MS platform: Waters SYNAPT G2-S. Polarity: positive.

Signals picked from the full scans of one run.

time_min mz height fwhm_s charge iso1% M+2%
4.73 192.142 7.1e1 3 - - -
4.73 192.944 1.7e2 5 - - -
4.73 208.128 1.6e2 3 - - -
4.73 170.091 1.5e2 3 - - -
4.73 218.925 1.3e2 5 - - -
4.73 157.995 9.8e1 3 - - -
4.74 131.944 1.5e2 9 - - -
4.74 391.267 1.1e2 3 - - -
4.75 178.115 6.5e1 3 - - -
4.76 195.118 2.4e2 6 - - -
4.76 127.972 2.4e2 3 - - -
4.76 312.325 2.3e2 7 - - -
4.76 112.964 1.6e2 5 - - -
4.76 181.103 1.5e2 15 - - -
4.76 92.959 1.4e2 10 - - -
4.76 184.990 2.6e2 2 - - -
4.76 197.123 1.6e2 2 - - -
4.76 207.980 1.4e2 4 - - -
4.76 233.076 1.4e2 4 - - -
4.76 191.913 9.1e1 2 - - -
4.77 170.972 2.8e2 12 - - -
4.77 151.915 2.0e2 3 - - -
4.77 86.011 9.2e1 6 - - -
4.78 229.138 2.0e2 7 - - -
4.79 136.925 2.0e2 3 - - -
4.79 282.906 9.9e1 7 - - -
4.80 145.029 2.2e2 8 - - -
4.80 135.036 1.3e2 3 - - -
4.80 100.925 1.3e2 2 - - -
4.81 209.923 2.7e2 8 - - -
4.81 152.973 1.1e2 5 - - -
4.81 110.002 9.6e1 8 - - -
4.81 193.924 8.6e1 4 - - -
4.81 247.890 7.2e1 4 - - -
4.82 154.977 2.3e2 3 - - -
4.82 190.926 1.4e2 3 - - -
4.82 111.084 1.4e2 3 - - -
4.82 172.971 1.3e2 6 - - -
4.82 139.956 1.1e2 6 - - -
4.83 182.957 2.7e2 4 - - -
